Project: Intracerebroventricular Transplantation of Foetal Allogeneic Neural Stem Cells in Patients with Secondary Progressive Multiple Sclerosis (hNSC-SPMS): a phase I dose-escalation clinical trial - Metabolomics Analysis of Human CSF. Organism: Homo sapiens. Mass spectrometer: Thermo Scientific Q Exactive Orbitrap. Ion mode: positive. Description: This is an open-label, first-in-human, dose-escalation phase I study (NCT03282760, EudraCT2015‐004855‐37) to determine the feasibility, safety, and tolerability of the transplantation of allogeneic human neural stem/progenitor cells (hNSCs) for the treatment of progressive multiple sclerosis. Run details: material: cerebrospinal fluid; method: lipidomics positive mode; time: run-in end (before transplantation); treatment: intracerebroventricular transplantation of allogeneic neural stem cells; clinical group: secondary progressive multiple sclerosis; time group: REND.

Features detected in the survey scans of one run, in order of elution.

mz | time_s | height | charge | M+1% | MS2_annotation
900.8957 | 20 | 3.4e5 | - | - |
934.8922 | 20 | 3.3e5 | - | - |
820.8900 | 20 | 3.3e5 | - | - |
484.8900 | 20 | 3.0e5 | - | - |
690.7979 | 20 | 3.0e5 | - | - |
774.8806 | 20 | 2.9e5 | - | - |
268.9982 | 22 | 8.9e7 | 1 | 7 |
186.9953 | 22 | 3.1e7 | 1 | 5 |
433.0045 | 22 | 2.8e7 | 1 | 11 |
515.0077 | 22 | 2.2e7 | 1 | 14 |
351.0014 | 22 | 9.8e6 | 1 | 8 |
597.0105 | 22 | 9.8e6 | 1 | 15 |
226.9878 | 22 | 6.1e6 | 1 | 4 |
679.0133 | 22 | 5.5e6 | 1 | 17 |
284.9723 | 22 | 4.4e6 | 1 | 6 |
761.0163 | 22 | 2.9e6 | 1 | 20 |
620.9716 | 22 | 2.2e6 | 1 | 16 |
596.9276 | 22 | 1.9e6 | 1 | 15 |
448.9783 | 22 | 1.8e6 | 1 | 12 |
313.0245 | 22 | 1.7e6 | 1 | 10 |
843.0192 | 22 | 1.6e6 | - | - |
350.9182 | 22 | 1.5e6 | - | - |
702.9744 | 22 | 1.4e6 | 1 | 16 |
390.9938 | 22 | 1.4e6 | - | - |
678.9307 | 22 | 1.4e6 | - | - |
490.8801 | 22 | 1.3e6 | - | - |
530.9815 | 22 | 1.3e6 | - | - |
572.8829 | 22 | 1.1e6 | - | - |
559.0339 | 22 | 1.1e6 | 1 | 14 |
477.0308 | 22 | 1.0e6 | - | - |
654.8860 | 22 | 9.5e5 | - | - |
784.9772 | 22 | 9.5e5 | 1 | 17 |
366.9497 | 22 | 9.0e5 | - | - |
448.9531 | 22 | 8.7e5 | - | - |
760.9336 | 22 | 8.7e5 | - | - |
492.8769 | 22 | 8.6e5 | - | - |
366.9753 | 22 | 8.2e5 | - | - |
472.9971 | 22 | 7.6e5 | - | - |
308.9909 | 22 | 7.0e5 | - | - |
574.8803 | 22 | 6.8e5 | - | - |
736.8885 | 22 | 6.7e5 | - | - |
326.8737 | 22 | 6.6e5 | - | - |
612.9841 | 22 | 6.4e5 | - | - |
641.0366 | 22 | 6.3e5 | - | - |
925.0222 | 22 | 6.2e5 | - | - |
842.9362 | 22 | 6.1e5 | - | - |
656.8832 | 22 | 5.8e5 | - | - |
146.0189 | 22 | 5.8e5 | - | - |
818.8922 | 22 | 5.4e5 | - | - |
270.9121 | 22 | 5.2e5 | - | - |
866.9803 | 22 | 5.1e5 | - | - |
434.9181 | 22 | 5.0e5 | - | - |
534.9895 | 22 | 4.8e5 | - | - |
410.8737 | 22 | 4.7e5 | - | - |
738.8863 | 22 | 4.4e5 | - | - |
588.9400 | 22 | 4.4e5 | - | - |
723.0394 | 22 | 4.4e5 | - | - |
352.9150 | 22 | 4.3e5 | - | - |
328.8707 | 22 | 3.6e5 | - | - |
1007.0252 | 22 | 3.3e5 | - | - |
762.9320 | 22 | 3.3e5 | - | - |
254.9827 | 22 | 3.1e5 | - | - |
231.6643 | 22 | 3.1e5 | - | - |
368.9465 | 22 | 2.9e5 | - | - |
292.9594 | 23 | 9.3e6 | 1 | 6 |
456.9656 | 23 | 3.7e6 | 1 | 10 |
538.9688 | 23 | 3.3e6 | 1 | 14 |
374.9625 | 23 | 3.0e6 | 1 | 8 |
128.9535 | 23 | 2.9e6 | - | - |
339.0541 | 23 | 2.0e6 | 1 | 15 |
202.9692 | 23 | 1.4e6 | - | - |
250.9489 | 23 | 1.1e6 | - | - |
559.1312 | 23 | 9.6e5 | 1 | 47 |
332.9519 | 23 | 7.3e5 | - | - |
144.9848 | 23 | 6.4e5 | - | - |
308.9334 | 23 | 5.9e5 | - | - |
496.9580 | 23 | 5.3e5 | - | - |
414.9549 | 23 | 5.3e5 | - | - |
144.9274 | 23 | 5.0e5 | - | - |
480.9269 | 23 | 4.3e5 | - | - |
398.9236 | 23 | 4.3e5 | - | - |
390.9105 | 23 | 4.1e5 | - | - |
308.9076 | 23 | 3.9e5 | - | - |
242.9618 | 23 | 3.9e5 | - | - |
472.9138 | 23 | 3.4e5 | - | - |
562.9299 | 23 | 3.4e5 | - | - |
644.9323 | 23 | 3.3e5 | - | - |
620.8882 | 23 | 3.1e5 | - | - |
500.9918 | 23 | 3.0e5 | - | - |
316.9206 | 24 | 5.7e5 | - | - |
265.0353 | 24 | 4.6e5 | - | - |
263.0560 | 25 | 4.7e6 | - | - |
264.0550 | 25 | 5.4e5 | - | - |
473.2641 | 29 | 2.9e7 | 1 | 29 |
453.1668 | 29 | 2.5e7 | 1 | 27 |
437.1929 | 29 | 2.3e7 | 1 | 26 |
415.2110 | 29 | 2.1e7 | 1 | 26 |
432.2377 | 29 | 3.7e6 | 1 | 26 |
868.3735 | 29 | 2.1e6 | 1 | 34 |
851.3963 | 29 | 1.9e6 | 1 | 53 |
247.0038 | 29 | 8.4e5 | - | - |
281.1381 | 29 | 6.4e5 | - | - | C15H21O5+
502.3159 | 29 | 5.4e5 | 1 | 28 |
411.0098 | 29 | 4.6e5 | 1 | 28 |
519.1962 | 29 | 3.3e5 | 1 | 27 |
344.9842 | 30 | 6.3e5 | - | - |
262.9815 | 30 | 3.8e5 | 1 | 8 |
493.0128 | 32 | 4.9e5 | 1 | 26 |
329.0067 | 36 | 1.1e6 | - | - |
339.0540 | 37 | 5.9e5 | 1 | 22 |
413.0727 | 38 | 5.8e5 | 1 | 30 |
263.0559 | 39 | 4.3e6 | - | - |
285.0378 | 39 | 6.1e5 | - | - |
264.0552 | 39 | 5.2e5 | 1 | 8 |
265.0528 | 39 | 4.4e5 | - | - |
323.0645 | 41 | 3.4e5 | 1 | 22 |
223.0634 | 46 | 2.3e7 | - | - |
337.0744 | 46 | 1.7e7 | 1 | 24 |
297.0821 | 46 | 9.3e6 | - | - |
299.0614 | 46 | 5.1e6 | - | - |
225.0427 | 46 | 4.6e6 | 1 | 3 |
224.0624 | 46 | 2.9e6 | 1 | 10 |
315.0925 | 46 | 2.6e6 | - | - |
283.1208 | 46 | 2.6e6 | - | - |
341.1082 | 46 | 2.3e6 | 1 | 21 |
225.0601 | 46 | 2.3e6 | 1 | 3 |
353.0484 | 46 | 2.1e6 | 1 | 20 |
298.0814 | 46 | 1.8e6 | - | - |
281.0505 | 46 | 1.7e6 | - | - |
227.0218 | 46 | 1.6e6 | - | - |
264.0899 | 46 | 1.5e6 | - | - |
248.0586 | 46 | 1.4e6 | - | - |
332.1191 | 46 | 1.4e6 | - | - |
299.0786 | 46 | 1.3e6 | 1 | 13 |
285.1001 | 46 | 1.1e6 | - | - |
250.0378 | 46 | 1.0e6 | - | - |
322.0773 | 46 | 1.0e6 | 1 | 19 |
300.0605 | 46 | 9.9e5 | - | - |
229.0012 | 46 | 7.9e5 | - | - |
301.0580 | 46 | 7.0e5 | - | - |
287.0794 | 46 | 6.3e5 | - | - |
226.0419 | 46 | 6.2e5 | 1 | 7 |
252.0171 | 46 | 5.5e5 | - | - |
269.0688 | 46 | 5.4e5 | - | - |
267.0896 | 46 | 5.0e5 | - | - |
316.0919 | 46 | 4.9e5 | - | - |
207.0315 | 46 | 4.3e5 | - | - |
289.0586 | 46 | 3.6e5 | - | - |
359.0561 | 46 | 3.5e5 | 1 | 21 |
317.0893 | 46 | 3.4e5 | - | - |
282.0503 | 46 | 3.1e5 | - | - |
284.1207 | 46 | 3.0e5 | - | - |
415.2108 | 47 | 2.7e7 | 1 | 27 |
453.1667 | 47 | 1.1e7 | 1 | 25 |
432.2375 | 47 | 5.1e6 | 1 | 27 |
867.3700 | 47 | 1.5e6 | 1 | 49 |
851.3960 | 47 | 9.6e5 | 1 | 55 |
281.1380 | 47 | 9.1e5 | 1 | 16 |
846.4406 | 47 | 3.2e5 | 1 | 62 |
473.2640 | 48 | 3.0e7 | 1 | 29 |
460.2687 | 48 | 2.1e6 | 1 | 27 |
502.3157 | 48 | 9.4e5 | 1 | 33 |
446.2531 | 48 | 3.7e5 | 1 | 28 |
397.2006 | 48 | 3.1e5 | 1 | 25 |
225.1081 | 51 | 5.8e5 | 1 | 10 |
165.0509 | 52 | 8.6e5 | - | - |
181.0283 | 66 | 4.5e5 | 1 | 8 |
337.0747 | 70 | 1.2e7 | 1 | 23 |
315.0927 | 70 | 3.5e6 | - | - |
332.1193 | 70 | 2.0e6 | - | - |
184.0818 | 70 | 1.8e6 | 1 | 4 |
353.0487 | 70 | 1.2e6 | 1 | 22 |
316.0921 | 70 | 7.2e5 | - | - |
317.0894 | 70 | 4.8e5 | 1 | 10 |
333.1186 | 70 | 4.1e5 | - | - |
397.0832 | 70 | 3.6e5 | 1 | 40 |
264.0900 | 71 | 3.1e6 | - | - |
284.1209 | 71 | 7.2e5 | 1 | 13 |
285.1173 | 71 | 6.9e5 | - | - |
329.1264 | 71 | 4.1e5 | 1 | 17 |
251.0367 | 71 | 4.0e5 | - | - |
266.0868 | 71 | 3.4e5 | - | - |
287.0967 | 71 | 3.0e5 | - | - |
252.0348 | 71 | 2.9e5 | - | - |
223.0635 | 73 | 6.4e7 | - | - |
297.0822 | 73 | 6.1e7 | 1 | 22 |
389.1113 | 73 | 4.1e7 | 1 | 32 |
371.1009 | 73 | 3.2e7 | 1 | 32 |
299.0615 | 73 | 3.1e7 | - | - |
411.0932 | 73 | 2.7e7 | 1 | 32 |
281.0507 | 73 | 1.6e7 | - | - |
225.0427 | 73 | 1.4e7 | - | - |
341.1084 | 73 | 1.4e7 | 1 | 21 |
209.1023 | 73 | 9.3e6 | 1 | 7 |
355.0695 | 73 | 8.3e6 | 1 | 26 |
224.0627 | 73 | 8.1e6 | 1 | 9 |
322.0774 | 73 | 6.8e6 | - | - |
225.0602 | 73 | 6.7e6 | 1 | 4 |
300.0609 | 73 | 6.1e6 | - | - |
283.1210 | 73 | 5.9e6 | - | - |
